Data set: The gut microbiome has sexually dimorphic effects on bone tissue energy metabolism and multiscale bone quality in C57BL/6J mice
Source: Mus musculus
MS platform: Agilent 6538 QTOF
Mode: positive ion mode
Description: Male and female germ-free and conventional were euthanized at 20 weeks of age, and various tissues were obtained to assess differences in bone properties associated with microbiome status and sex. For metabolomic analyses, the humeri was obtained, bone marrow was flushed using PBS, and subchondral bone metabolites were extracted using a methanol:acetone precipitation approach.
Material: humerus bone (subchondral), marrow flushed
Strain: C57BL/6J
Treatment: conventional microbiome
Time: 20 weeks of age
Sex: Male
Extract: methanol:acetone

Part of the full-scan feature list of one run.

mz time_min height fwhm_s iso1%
132.063 14.80 1.6e3 166 -
256.902 14.80 1.2e3 33 -
100.939 14.83 1.4e3 18 -
168.946 14.85 1.3e3 10 -
297.164 14.85 7.8e2 10 -
162.123 14.87 1.2e3 12 -
126.961 14.90 1.5e3 20 -
120.968 14.92 2.3e3 14 -
141.957 14.92 1.6e3 11 -
276.886 14.92 1.1e3 20 -
226.901 14.96 1.6e3 16 -
124.152 14.96 1.1e3 34 -
193.159 14.96 8.8e2 8 -
109.987 14.96 8.7e2 38 -
217.097 14.99 4.1e3 30 -
195.909 14.99 1.7e3 59 -
256.902 15.01 1.2e3 14 -
319.219 15.01 1.0e3 19 -
116.992 15.03 8.9e2 16 -
285.271 15.05 2.3e3 14 -
245.095 15.05 1.6e3 23 -
262.918 15.05 1.2e3 27 -
124.148 15.05 1.2e3 8 -
215.119 15.05 1.1e3 18 -
217.103 15.08 4.1e3 14 -
128.960 15.08 1.2e3 8 -
121.086 15.08 9.7e2 18 -
142.970 15.10 2.3e3 10 -
137.958 15.10 2.0e3 14 -
105.940 15.10 1.8e3 41 -
120.078 15.10 1.1e3 20 -
250.174 15.10 1.0e3 11 -
123.007 15.12 1.0e3 30 -
353.263 15.15 2.5e3 41 -
111.943 15.15 1.3e3 10 -
116.102 15.15 8.8e2 10 -
138.994 15.17 1.8e3 67 -
143.991 15.17 1.5e3 19 -
126.062 15.17 1.1e3 22 -
114.088 15.17 1.1e3 20 -
138.097 15.19 7.6e3 31 -
124.963 15.21 3.3e3 60 -
158.972 15.21 1.6e3 41 -
265.881 15.21 1.1e3 18 -
113.939 15.21 9.2e2 12 -
288.918 15.24 1.5e3 57 -
212.140 15.24 1.5e3 18 -
176.926 15.24 1.0e3 16 -
220.927 15.26 1.5e3 10 -
138.101 15.28 6.3e3 14 -
111.940 15.28 1.7e3 56 -
162.123 15.28 1.3e3 14 -
110.056 15.28 9.2e2 8 -
158.959 15.30 1.8e3 67 -
117.931 15.30 1.3e3 33 -
218.915 15.30 1.1e3 11 -
215.119 15.30 9.9e2 18 -
231.900 15.33 2.3e3 18 -
102.053 15.33 1.6e3 34 -
102.937 15.33 8.5e2 16 -
353.256 15.35 1.8e3 12 -
420.832 15.35 9.2e2 8 -
193.991 15.35 8.6e2 18 -
276.886 15.37 1.3e3 34 -
126.965 15.40 1.2e3 14 -
133.004 15.40 9.0e2 8 -
141.957 15.42 1.8e3 10 -
142.945 15.42 9.3e2 12 -
217.097 15.46 3.0e3 7 -
285.271 15.46 1.9e3 22 -
102.127 15.46 1.7e3 14 -
148.906 15.46 9.8e2 23 -
161.977 15.49 1.7e3 35 -
148.105 15.49 1.1e3 10 -
250.174 15.49 8.8e2 12 -
270.912 15.51 1.7e3 19 -
212.140 15.51 1.3e3 7 -
437.183 15.51 1.2e3 23 -
102.951 15.51 1.2e3 41 -
160.176 15.53 1.5e3 16 -
353.263 15.55 1.9e3 18 -
128.948 15.55 1.2e3 20 -
217.103 15.58 3.5e3 10 -
102.053 15.58 1.4e3 19 -
226.152 15.58 1.2e3 11 -
291.187 15.58 8.6e2 12 -
319.219 15.58 8.4e2 8 -
244.915 15.60 3.0e3 44 -
158.976 15.60 1.6e3 12 -
320.893 15.60 9.5e2 14 -
138.097 15.64 6.0e3 84 -
116.973 15.64 1.7e3 27 -
305.148 15.64 1.5e3 26 -
176.926 15.64 1.1e3 10 -
120.968 15.67 2.4e3 15 -
381.291 15.67 1.4e3 135 -
132.899 15.67 1.1e3 11 -
267.113 15.67 1.1e3 12 -
132.099 15.69 1.4e3 31 -
110.970 15.69 1.0e3 11 -
137.106 15.71 2.8e3 46 -
102.123 15.71 1.4e3 16 -
162.916 15.71 1.3e3 18 -
353.256 15.74 2.1e3 11 -
111.943 15.74 1.3e3 14 -
262.918 15.74 1.3e3 31 -
134.940 15.74 1.2e3 15 -
300.910 15.74 1.1e3 41 -
243.936 15.76 1.5e3 101 -
134.093 15.76 1.4e3 7 -
239.234 15.76 1.1e3 18 -
142.970 15.78 2.6e3 20 -
100.939 15.78 1.9e3 16 -
212.140 15.78 1.2e3 11 -
126.062 15.78 9.7e2 8 -
244.910 15.80 3.2e3 5 -
124.148 15.80 1.1e3 5 -
112.987 15.80 8.3e2 11 -
141.957 15.83 2.4e3 19 -
137.102 15.83 2.1e3 14 -
295.188 15.83 1.4e3 59 -
110.067 15.83 1.3e3 15 -
168.946 15.85 1.5e3 16 -
305.239 15.85 1.1e3 11 -
124.959 15.87 2.7e3 19 -
100.074 15.87 1.2e3 8 -
158.972 15.89 1.6e3 18 -
148.105 15.89 1.3e3 12 -
256.902 15.89 1.2e3 18 -
126.124 15.94 2.4e3 110 -
143.995 15.94 1.4e3 14 -
132.899 15.94 1.2e3 18 -
198.909 15.96 2.0e3 83 -
124.152 15.96 9.7e2 10 -
162.912 15.99 1.1e3 14 -
152.115 16.01 1.6e3 12 -
134.093 16.01 1.5e3 23 -
276.886 16.01 1.4e3 12 -
130.922 16.01 8.4e2 7 -
114.955 16.03 2.0e3 30 -
205.905 16.03 1.7e3 30 -
220.932 16.03 1.7e3 61 -
217.103 16.05 4.2e3 20 -
218.915 16.05 1.0e3 34 -
168.951 16.14 1.8e3 10 -
126.961 16.14 1.3e3 8 -
124.148 16.14 9.8e2 25 -
125.984 16.17 1.8e3 153 -
301.134 16.19 1.7e3 61 -
126.062 16.21 1.8e3 38 -
134.940 16.21 1.1e3 31 -
226.901 16.24 1.3e3 16 -
160.176 16.24 1.3e3 22 -
217.097 16.26 3.8e3 22 -
137.102 16.26 2.0e3 14 -
245.095 16.26 1.5e3 113 -
250.174 16.26 1.1e3 14 -
166.128 16.26 9.3e2 15 -
110.970 16.26 8.9e2 12 -
158.959 16.28 1.5e3 18 -
300.910 16.28 9.6e2 8 -
285.271 16.30 2.5e3 37 -
437.183 16.30 1.1e3 19 -
109.987 16.30 9.8e2 37 -
220.927 16.33 1.3e3 19 -
148.110 16.33 1.1e3 23 -
124.963 16.37 3.4e3 30 -
117.931 16.37 1.8e3 18 -
102.053 16.37 1.2e3 44 -
150.123 16.39 1.6e3 16 -
126.997 16.42 1.2e3 33 -
134.988 16.42 1.1e3 12 -
120.968 16.44 2.3e3 12 -
111.940 16.44 2.1e3 18 -
126.961 16.44 1.7e3 48 -
218.915 16.44 1.3e3 19 -
100.939 16.48 1.8e3 10 -
305.148 16.48 1.2e3 15 -
162.123 16.48 1.2e3 22 -
285.276 16.51 2.0e3 20 -
105.940 16.51 1.4e3 16 -
162.916 16.51 1.3e3 34 -
142.945 16.51 7.5e2 12 -
137.106 16.53 2.2e3 20 -
195.909 16.53 2.0e3 33 -
270.912 16.53 1.2e3 50 -
295.188 16.55 1.1e3 18 -
134.093 16.55 1.0e3 31 -
215.083 16.55 9.9e2 15 -
193.991 16.58 1.9e3 18 -
137.102 16.58 1.8e3 7 -
231.900 16.58 1.6e3 14 -
143.991 16.58 1.4e3 11 -
267.113 16.58 1.2e3 12 -
139.104 16.58 1.0e3 12 -
297.164 16.58 1.0e3 35 -
102.951 16.60 1.7e3 34 -
111.943 16.60 1.3e3 8 -
324.886 16.60 9.3e2 15 -
224.909 16.60 8.6e2 8 -
